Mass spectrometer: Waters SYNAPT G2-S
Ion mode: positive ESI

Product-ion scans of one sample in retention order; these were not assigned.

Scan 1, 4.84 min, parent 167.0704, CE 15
121.063 ... 999

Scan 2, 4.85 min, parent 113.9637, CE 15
114.065 ... 999

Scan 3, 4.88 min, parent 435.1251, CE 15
133.913 ... 150; 196.969 ... 74; 201.098 ... 82; 214.123 ... 74; 221.747 ... 77; 225.979 ... 74; 259.096 ... 91; 264.120 ... 85; 266.080 ... 91; 286.854 ... 82;
292.140 ... 114; 299.756 ... 145; 308.830 ... 102; 323.904 ... 99; 345.087 ... 122; 349.035 ... 136; 353.100 ... 97; 355.108 ... 82; 415.902 ... 99; 417.043 ... 91;
417.117 ... 116; 435.128 ... 999

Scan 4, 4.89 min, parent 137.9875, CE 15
124.049 ... 999

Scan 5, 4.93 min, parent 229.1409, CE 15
103.057 ... 263; 115.054 ... 310; 117.070 ... 999; 129.067 ... 894; 131.046 ... 491; 132.904 ... 526; 138.974 ... 456; 141.101 ... 421; 150.915 ... 491; 153.021 ... 631;
161.058 ... 806; 171.986 ... 386; 183.035 ... 333; 186.031 ... 333; 192.007 ... 418; 216.980 ... 280; 229.143 ... 508

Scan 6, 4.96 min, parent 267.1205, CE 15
111.005 ... 112; 124.047 ... 164; 130.062 ... 106; 132.902 ... 137; 135.042 ... 144; 147.987 ... 122; 166.934 ... 106; 178.908 ... 101; 192.092 ... 101; 201.035 ... 144;
207.083 ... 196; 208.084 ... 244; 225.062 ... 165; 225.148 ... 276; 227.179 ... 117; 230.019 ... 117; 249.079 ... 191; 253.050 ... 117; 253.057 ... 202; 255.071 ... 213;
263.978 ... 170; 267.121 ... 999

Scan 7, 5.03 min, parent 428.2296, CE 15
117.071 ... 169; 124.971 ... 191; 145.100 ... 416; 173.100 ... 272; 175.076 ... 147; 180.917 ... 147; 181.088 ... 235; 183.039 ... 140; 191.106 ... 999; 192.143 ... 176;
199.980 ... 249; 206.159 ... 162; 216.104 ... 140; 219.101 ... 228; 224.916 ... 176; 235.922 ... 235; 239.986 ... 162; 251.298 ... 206; 330.001 ... 220; 333.296 ... 140;
343.051 ... 632; 391.778 ... 162

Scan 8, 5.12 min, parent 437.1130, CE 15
143.046 ... 635; 166.004 ... 489; 166.087 ... 489; 173.964 ... 701; 189.955 ... 383; 199.027 ... 872; 199.798 ... 510; 205.122 ... 595; 217.090 ... 617; 219.131 ... 404;
243.058 ... 595; 254.066 ... 574; 261.074 ... 404; 268.847 ... 404; 286.833 ... 404; 306.060 ... 638; 322.748 ... 404; 342.962 ... 468; 355.009 ... 999; 357.844 ... 468;
377.091 ... 468; 377.777 ... 638

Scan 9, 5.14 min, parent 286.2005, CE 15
111.027 ... 392; 114.055 ... 344; 134.895 ... 583; 144.103 ... 453; 151.808 ... 369; 171.860 ... 380; 173.875 ... 500; 174.036 ... 309; 181.078 ... 583; 193.179 ... 321;
195.102 ... 285; 198.931 ... 357; 227.129 ... 559; 250.903 ... 357; 257.752 ... 488; 260.245 ... 345; 264.214 ... 488; 273.042 ... 345; 274.337 ... 428; 278.867 ... 333;
284.070 ... 416; 286.198 ... 999

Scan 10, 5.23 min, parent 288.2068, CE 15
107.118 ... 461; 109.103 ... 666; 110.975 ... 435; 120.083 ... 615; 128.062 ... 999; 128.877 ... 410; 132.034 ... 763; 141.069 ... 666; 167.086 ... 948; 175.865 ... 563;
176.033 ... 512; 176.080 ... 435; 189.129 ... 487; 203.103 ... 615; 209.872 ... 487; 212.865 ... 419; 212.872 ... 945; 228.131 ... 825; 228.139 ... 677; 230.936 ... 461;
275.184 ... 435; 288.208 ... 691

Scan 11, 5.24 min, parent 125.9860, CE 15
116.738 ... 999

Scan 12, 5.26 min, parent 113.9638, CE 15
114.093 ... 999

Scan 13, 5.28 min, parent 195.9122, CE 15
115.961 ... 358; 117.934 ... 358; 118.879 ... 396; 123.040 ... 415; 128.064 ... 603; 132.874 ... 509; 133.101 ... 659; 134.154 ... 452; 135.050 ... 490; 138.066 ... 641;
155.075 ... 564; 155.858 ... 320; 156.812 ... 942; 167.088 ... 320; 171.840 ... 358; 172.003 ... 396; 178.118 ... 264; 180.794 ... 999; 185.194 ... 339; 185.907 ... 716

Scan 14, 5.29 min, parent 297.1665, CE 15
107.051 ... 420; 110.060 ... 460; 114.969 ... 320; 118.981 ... 440; 122.972 ... 380; 123.013 ... 360; 135.996 ... 380; 158.970 ... 360; 166.932 ... 460; 172.860 ... 480;
182.992 ... 400; 183.044 ... 400; 187.149 ... 380; 194.927 ... 340; 195.054 ... 399; 207.914 ... 480; 209.874 ... 360; 217.276 ... 779; 277.272 ... 519; 281.783 ... 420;
283.242 ... 599; 297.167 ... 999

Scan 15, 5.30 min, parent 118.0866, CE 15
109.480 ... 999

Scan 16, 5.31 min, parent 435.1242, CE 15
118.922 ... 198; 142.079 ... 321; 189.054 ... 292; 209.085 ... 255; 239.018 ... 198; 251.045 ... 292; 259.089 ... 340; 261.113 ... 217; 262.135 ... 245; 262.143 ... 772;
279.151 ... 264; 301.105 ... 387; 325.100 ... 302; 329.381 ... 208; 341.135 ... 217; 358.181 ... 208; 366.850 ... 340; 371.075 ... 198; 377.238 ... 528; 386.720 ... 292;
390.412 ... 274; 435.126 ... 999

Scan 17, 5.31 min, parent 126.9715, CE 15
111.969 ... 999

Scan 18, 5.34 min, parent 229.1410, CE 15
132.903 ... 999; 133.082 ... 208; 138.926 ... 278; 141.829 ... 194; 142.079 ... 291; 147.081 ... 416; 150.915 ... 208; 152.066 ... 291; 154.069 ... 208; 157.065 ... 319;
158.071 ... 500; 161.070 ... 222; 162.076 ... 291; 191.944 ... 208; 203.099 ... 389

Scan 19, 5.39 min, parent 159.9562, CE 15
115.054 ... 422; 115.954 ... 357; 117.959 ... 268; 119.084 ... 462; 120.995 ... 999; 121.102 ... 410; 128.065 ... 464; 131.085 ... 874

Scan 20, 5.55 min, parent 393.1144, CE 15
123.867 ... 442; 133.148 ... 657; 145.100 ... 514; 148.990 ... 457; 191.106 ... 902; 217.083 ... 999; 228.978 ... 728; 235.178 ... 942; 253.855 ... 442; 256.260 ... 599;
259.171 ... 442; 269.820 ... 442; 283.067 ... 714; 292.106 ... 485; 293.065 ... 614; 293.879 ... 514; 321.670 ... 571; 327.283 ... 871; 329.029 ... 471; 334.005 ... 457;
370.098 ... 500; 370.242 ... 528

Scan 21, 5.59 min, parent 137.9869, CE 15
115.054 ... 999

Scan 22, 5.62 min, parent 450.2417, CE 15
105.071 ... 329; 116.062 ... 279; 143.086 ... 349; 189.044 ... 319; 208.002 ... 329; 213.165 ... 528; 227.005 ... 359; 228.086 ... 658; 277.178 ... 361; 277.185 ... 624;
289.107 ... 289; 293.160 ... 389; 316.159 ... 289; 328.007 ... 319; 333.054 ... 269; 346.142 ... 339; 367.280 ... 339; 383.327 ... 269; 400.352 ... 558; 409.206 ... 349;
419.193 ... 319; 450.235 ... 999

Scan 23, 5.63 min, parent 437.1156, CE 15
128.058 ... 408; 129.068 ... 394; 140.037 ... 436; 159.117 ... 535; 171.045 ... 394; 174.067 ... 450; 193.029 ... 464; 197.060 ... 577; 202.047 ... 422; 274.033 ... 520;
275.100 ... 492; 293.106 ... 492; 302.791 ... 999; 311.092 ... 492; 319.008 ... 830; 321.102 ... 478; 324.098 ... 506; 363.383 ... 506; 364.431 ... 394; 371.080 ... 422;
381.148 ... 464; 402.426 ... 774

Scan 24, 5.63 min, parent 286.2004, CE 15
105.031 ... 514; 110.973 ... 441; 119.086 ... 529; 139.864 ... 579; 140.895 ... 999; 144.103 ... 970; 149.907 ... 580; 152.902 ... 470; 156.890 ... 587; 157.899 ... 786;
163.124 ... 528; 167.040 ... 441; 171.852 ... 470; 177.024 ... 466; 181.033 ... 672; 183.118 ... 558; 190.086 ... 646; 199.146 ... 823; 217.091 ... 470; 228.855 ... 646;
242.093 ... 558; 286.197 ... 617

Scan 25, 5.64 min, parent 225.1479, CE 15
105.035 ... 124; 106.066 ... 148; 110.094 ... 320; 115.054 ... 242; 136.120 ... 189; 137.962 ... 561; 139.038 ... 144; 147.014 ... 111; 148.037 ... 124; 148.918 ... 124;
149.097 ... 131; 150.912 ... 104; 151.042 ... 281; 164.078 ... 255; 166.001 ... 137; 167.918 ... 157; 177.224 ... 248; 182.096 ... 196; 191.060 ... 131; 195.100 ... 124;
199.077 ... 229; 225.146 ... 999

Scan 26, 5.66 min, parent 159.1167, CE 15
107.100 ... 588; 109.953 ... 411; 110.121 ... 441; 115.054 ... 646; 117.066 ... 735; 129.071 ... 999; 132.905 ... 881; 133.853 ... 441; 133.957 ... 673; 138.858 ... 764;
146.069 ... 705; 155.960 ... 735

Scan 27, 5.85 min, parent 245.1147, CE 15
107.085 ... 466; 115.033 ... 230; 117.050 ... 999; 119.059 ... 242; 119.067 ... 365; 128.041 ... 365; 129.049 ... 365; 133.044 ... 263; 142.054 ... 192; 145.076 ... 233;
147.063 ... 294; 157.045 ... 253; 159.017 ... 223; 162.795 ... 182; 167.893 ... 284; 168.062 ... 192; 173.069 ... 243; 175.043 ... 284; 180.986 ... 243; 183.083 ... 355;
184.922 ... 273; 210.056 ... 202

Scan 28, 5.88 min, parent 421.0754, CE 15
123.060 ... 114; 151.049 ... 257; 162.163 ... 56; 189.918 ... 56; 190.154 ... 58; 193.071 ... 68; 207.010 ... 62; 229.099 ... 62; 245.073 ... 999; 246.081 ... 196;
249.103 ... 78; 261.010 ... 56; 288.691 ... 59; 323.076 ... 72; 331.363 ... 61; 341.077 ... 68; 342.084 ... 83; 363.139 ... 59; 367.066 ... 64; 386.238 ... 127;
403.070 ... 153; 421.077 ... 155

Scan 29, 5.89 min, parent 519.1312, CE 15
198.987 ... 108; 343.130 ... 999; 344.134 ... 185; 519.132 ... 380

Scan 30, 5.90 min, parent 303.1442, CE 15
105.052 ... 430; 115.035 ... 205; 117.051 ... 936; 119.066 ... 227; 128.041 ... 325; 129.048 ... 332; 131.064 ... 302; 133.079 ... 221; 141.046 ... 331; 142.054 ... 246;
143.061 ... 999; 157.073 ... 377; 157.077 ... 432; 159.090 ... 483; 167.059 ... 288; 183.086 ... 280; 199.116 ... 572; 229.156 ... 235; 239.140 ... 837; 240.142 ... 209;
257.147 ... 661; 285.137 ... 213
